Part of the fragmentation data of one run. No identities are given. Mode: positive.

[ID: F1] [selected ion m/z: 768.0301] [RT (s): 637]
       m/z  Abundance
=====================
  768.0301       1000
  737.5021        641
  438.2904        611
  554.3666        600
  621.4196        570
  583.3960        539
  670.4611        532
  496.3305        499
  409.2664        478
  233.1754        472
  612.4129        467
  612.9154        439
  467.3122        437
  117.0913        375
  371.2406        357
  525.8557        357
  563.3803        350
  447.2901        337

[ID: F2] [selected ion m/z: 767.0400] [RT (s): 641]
       m/z  Abundance
=====================
  679.4602       1000
  496.3303        895
  737.5074        777
  117.0932        732
  525.3511        718
  438.2885        710
  233.1753        705
  621.4145        699
  505.3331        688
  583.3915        650
  641.4285        585
  186.1223        565
  389.2531        564
  563.3759        548
  612.4129        540
  447.2913        506
  680.4674        499
  554.3762        496

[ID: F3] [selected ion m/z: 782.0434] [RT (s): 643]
       m/z  Abundance
=====================
  233.1755       1000
  612.4085        727
  505.3369        710
  583.3920        654
  117.0929        594
  496.3261        549
  389.2498        510
  447.2943        488
  175.1323        484
  467.3116        482
  782.0352        478
  737.5149        459
  670.4563        452
  438.2856        447
  641.4318        371
  563.3761        358
  554.3657        339
  621.4136        338

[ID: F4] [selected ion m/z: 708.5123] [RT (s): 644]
       m/z  Abundance
=====================
  551.3290       1000
  495.2659        883
  607.3938        851
  663.4564        758
  552.3309        382
  706.4855        360
  608.3961        311
  664.4584        304
  439.2054        276
  496.2655        271
  553.3361        159
  706.1498        118
  706.8142        104
  609.3977         67
  383.1389         67

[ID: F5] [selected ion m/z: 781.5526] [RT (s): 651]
       m/z  Abundance
=====================
  737.5024       1000
  233.1741        910
  505.3391        852
  447.2951        839
  496.3319        788
  641.4329        783
  554.3693        760
  563.3838        735
  525.3487        716
  679.4598        692
  117.0909        670
  438.2923        610
  621.4156        574
  583.3941        549
  467.3081        548
  612.4100        467
  175.1296        459
  115.0735        452

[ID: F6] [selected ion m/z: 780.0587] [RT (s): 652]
       m/z  Abundance
=====================
  175.1317       1000
  233.1750        795
  447.2949        668
  679.4619        648
  563.3781        616
  621.4166        604
  737.5010        580
  467.3122        561
  438.2894        544
  496.8301        524
  496.3264        523
  409.2675        520
  670.4540        493
  554.8721        488
  525.3592        476
  583.3939        476
  117.0906        453
  612.4135        437

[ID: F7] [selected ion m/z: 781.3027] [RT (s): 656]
       m/z  Abundance
=====================
  505.3367       1000
  447.2969        903
  233.1742        862
  737.4952        832
  621.4197        804
  186.1235        798
  496.3298        756
  409.2630        660
  641.4293        652
  175.1319        594
  117.0909        556
  583.3981        540
  467.3066        522
  438.2900        499
  563.3828        495
  699.4809        495
  679.4676        493
  554.3748        480

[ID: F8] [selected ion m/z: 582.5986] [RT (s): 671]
       m/z  Abundance
=====================
  282.2801       1000
  299.3078        430
  281.2957        383
  283.2806        206
  537.5365        159
  300.3111        145
  177.1110         54
  538.5349         54
  134.0199         52
  282.2471         50
  310.3088         44
  413.0111         41
  297.1378         41
  175.0144         40
  330.0404         40

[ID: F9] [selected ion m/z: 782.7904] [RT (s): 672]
       m/z  Abundance
=====================
  505.3394       1000
  782.7897        970
  554.3752        894
  641.4316        879
  389.2499        832
  737.5049        809
  175.1336        769
  612.4125        766
  670.4516        760
  554.8731        757
  525.3523        752
  563.3759        722
  679.4606        708
  496.3291        663
  525.8499        654
  670.9594        654
  117.0908        613
  438.2843        597

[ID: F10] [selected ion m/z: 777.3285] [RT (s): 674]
       m/z  Abundance
=====================
  175.1335       1000
  233.1743        762
  447.2930        635
  563.3763        607
  621.4199        578
  679.4621        550
  117.0908        549
  737.5008        547
  389.2486        508
  505.3361        501
  467.3117        385
  583.3940        364
  115.0748        353
  641.4315        347
  525.3484        336
  496.3293        336
  291.2162        324
  186.1226        303

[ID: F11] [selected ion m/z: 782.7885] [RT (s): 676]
       m/z  Abundance
=====================
  447.2940       1000
  438.2875        921
  782.7896        876
  554.3654        821
  737.5067        808
  563.3748        750
  641.4346        747
  505.3352        745
  621.4161        663
  679.4590        601
  117.0917        589
  583.3928        578
  233.1749        572
  525.3506        554
  438.7935        548
  175.1335        533
  496.3291        524
  728.5005        510

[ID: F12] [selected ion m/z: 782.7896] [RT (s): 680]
       m/z  Abundance
=====================
  447.2905       1000
  409.2657        988
  467.3098        946
  525.3503        929
  583.3895        882
  782.7845        820
  438.2845        814
  737.5044        779
  679.4681        755
  563.3737        719
  621.4209        711
  554.3713        698
  389.2479        693
  612.9147        682
  554.8673        659
  670.4504        638
  496.3295        636
  313.1983        634

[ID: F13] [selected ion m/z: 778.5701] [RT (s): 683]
       m/z  Abundance
=====================
  175.1343       1000
  117.0919        889
  233.1740        855
  505.3335        741
  563.3781        726
  737.5060        711
  447.2923        634
  621.4217        579
  438.2849        502
  496.3329        494
  679.4613        478
  554.3704        446
  583.3912        438
  389.2498        428
  525.3478        404
  670.4562        383
  467.3085        379
  157.1212        376

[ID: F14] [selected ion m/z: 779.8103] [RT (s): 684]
       m/z  Abundance
=====================
  175.1334       1000
  621.4176        976
  563.3748        857
  117.0908        819
  233.1744        819
  679.4619        789
  737.5019        755
  447.2917        741
  505.3351        690
  496.3288        645
  612.4134        617
  525.3486        583
  554.3701        559
  380.2465        483
  583.8960        452
  525.8486        443
  409.2694        436
  680.4626        413

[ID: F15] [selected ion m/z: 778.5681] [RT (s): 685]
       m/z  Abundance
=====================
  175.1328       1000
  233.1733        958
  621.4146        697
  737.4985        670
  563.3734        666
  505.3328        663
  679.4606        639
  447.2913        625
  186.1232        545
  117.0899        529
  554.3719        431
  612.4091        426
  467.3077        409
  389.2524        397
  496.3319        384
  291.2158        376
  583.8932        375
  157.1217        366

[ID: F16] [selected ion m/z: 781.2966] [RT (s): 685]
       m/z  Abundance
=====================
  447.2905       1000
  117.0914        970
  175.1334        914
  554.3694        878
  563.3734        815
  679.4575        792
  505.3362        764
  496.3280        739
  737.4981        720
  525.3519        669
  233.1736        668
  438.2899        647
  612.4090        603
  621.4180        562
  641.9368        539
  583.3959        535
  641.4368        512
  670.4562        479

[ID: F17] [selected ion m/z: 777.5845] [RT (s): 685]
       m/z  Abundance
=====================
  117.0921       1000
  505.3335        845
  679.4600        837
  175.1320        836
  563.3765        817
  233.1748        775
  447.2938        712
  737.5045        650
  621.4183        608
  389.2496        600
  496.3269        576
  186.1230        464
  583.3871        449
  525.3538        448
  115.0749        436
  157.1238        435
  612.4098        400
  438.2870        361

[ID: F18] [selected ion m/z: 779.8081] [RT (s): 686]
       m/z  Abundance
=====================
  175.1328       1000
  117.0913        822
  233.1757        786
  621.4170        630
  563.3793        597
  679.4626        570
  505.3351        505
  447.2911        490
  467.3129        484
  583.3925        468
  737.5015        460
  554.3712        451
  525.3494        446
  612.4113        414
  670.4545        404
  115.0749        371
  291.2168        366
  641.4376        365

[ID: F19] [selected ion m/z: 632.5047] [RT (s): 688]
       m/z  Abundance
=====================
  632.5030       1000
  616.4642        249
  202.1231        210
  205.1225         81
  347.1913         81
  617.4696         68
  350.1706         62
  188.0275         62
  235.9630         60
  151.0751         59
  231.1035         59
  176.0692         57
  357.1986         57
  175.0376         56
  202.9657         56
  175.0973         54
  349.1809         54
  261.9430         54

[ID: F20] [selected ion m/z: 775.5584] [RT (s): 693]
       m/z  Abundance
=====================
  175.1318       1000
  117.0908        676
  447.2944        573
  505.3326        505
  563.3791        465
  737.5004        450
  679.4590        433
  621.4156        399
  233.1724        381
  291.2143        360
  157.1241        309
  389.2514        219
  487.3226        200
  349.2554        185
  583.3928        181
  622.4163        179
  115.0741        170
  525.8508        167

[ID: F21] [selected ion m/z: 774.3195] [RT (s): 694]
       m/z  Abundance
=====================
  233.1752       1000
  175.1340        690
  291.2162        345
  737.5000        334
  679.4601        292
  117.0901        278
  505.3255        203
  115.0784        193
  699.9887        182
  564.3679        174
   99.0831        164
  505.3587        160
  447.2954        155
  699.4711        154
  563.3657        133
  186.1225        130
  436.9623        128
  554.8688        126

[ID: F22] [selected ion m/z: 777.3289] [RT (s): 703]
       m/z  Abundance
=====================
  175.1306       1000
  233.1735        844
  117.0920        644
  563.3753        632
  679.4572        532
  621.4175        504
  447.2905        498
  737.5047        481
  505.3339        453
  525.3439        401
  496.3281        353
  291.2139        347
  409.2655        290
  554.8746        283
  438.2897        281
  371.2413        269
  115.0764        248
  738.5029        246

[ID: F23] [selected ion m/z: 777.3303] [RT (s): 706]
       m/z  Abundance
=====================
  233.1746       1000
  175.1332        879
  505.3342        759
  679.4597        739
  563.3759        719
  621.4159        681
  389.2525        645
  737.5059        645
  447.2932        616
  117.0908        554
  291.2184        504
  115.0756        493
  670.4534        425
  496.3245        384
  409.2671        329
  583.8921        318
  467.3092        315
  438.2879        307

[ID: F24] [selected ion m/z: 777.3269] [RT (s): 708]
       m/z  Abundance
=====================
  175.1323       1000
  117.0906        929
  233.1737        793
  447.2921        738
  621.4166        686
  505.3354        635
  563.3759        582
  679.4598        473
  737.5051        427
  115.0753        423
  612.4120        416
  554.3665        379
  438.2885        361
  680.4582        345
  496.3274        337
  641.4291        322
  389.2480        309
  583.3901        309

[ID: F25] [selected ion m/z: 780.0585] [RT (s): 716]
       m/z  Abundance
=====================
  175.1333       1000
  233.1758        877
  563.3768        814
  737.5060        796
  621.4222        708
  525.3498        633
  447.2908        625
  583.3890        559
  505.3344        531
  641.9318        465
  438.2867        455
  679.4612        455
  291.2147        445
  612.9199        427
  554.3713        423
  389.2511        421
  117.0917        371
  670.9583        369

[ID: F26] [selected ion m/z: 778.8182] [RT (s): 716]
       m/z  Abundance
=====================
  175.1317       1000
  117.0900        842
  563.3746        726
  679.4587        612
  233.1743        602
  505.3366        597
  447.2966        489
  496.3256        466
  621.4155        451
  583.3886        443
  467.3106        421
  737.5068        418
  157.1214        376
  738.5096        350
  291.2198        347
  641.4338        338
  612.4156        327
  670.4575        305

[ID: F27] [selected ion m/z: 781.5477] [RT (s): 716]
       m/z  Abundance
=====================
  679.4625       1000
  447.2953        976
  233.1740        946
  175.1335        903
  554.3768        835
  563.3729        830
  621.4258        715
  467.3108        688
  505.3344        659
  583.3976        639
  728.4954        628
  612.4109        604
  737.4950        572
  670.4539        557
  554.8697        555
  186.1216        526
  117.0917        494
  467.8106        489

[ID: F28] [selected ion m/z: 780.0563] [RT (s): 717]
       m/z  Abundance
=====================
  233.1745       1000
  175.1328        882
  117.0921        875
  505.3329        721
  447.2924        691
  737.4993        658
  525.3513        657
  467.3036        622
  563.3765        608
  679.4565        591
  496.8292        581
  583.3931        573
  496.3299        562
  389.2534        560
  554.3732        519
  409.2656        502
  612.4124        497
  699.4699        475

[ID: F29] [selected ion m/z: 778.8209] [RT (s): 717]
       m/z  Abundance
=====================
  175.1330       1000
  621.4175        753
  737.5018        724
  505.3376        721
  233.1756        711
  117.0904        643
  438.2834        623
  563.3760        607
  447.2930        604
  467.3079        576
  115.0750        552
  583.3898        545
  525.3536        536
  679.4634        522
  641.4293        494
  389.2534        486
  554.3746        428
  525.8477        389

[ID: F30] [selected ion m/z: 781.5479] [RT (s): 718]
       m/z  Abundance
=====================
  621.4104       1000
  175.1325        897
  505.3306        836
  496.3290        779
  447.2937        714
  679.4637        646
  409.2689        591
  563.3780        572
  117.0912        570
  467.3074        567
  233.1746        558
  737.4995        555
  612.4120        545
  699.4742        533
  525.3515        510
  554.3669        474
  583.3919        463
  438.2883        436

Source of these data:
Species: Mus musculus
MS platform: impact
Extract: methanol-water (1:1)
Health: healthy
Method: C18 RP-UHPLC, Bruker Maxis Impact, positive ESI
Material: caecum tissue
Project: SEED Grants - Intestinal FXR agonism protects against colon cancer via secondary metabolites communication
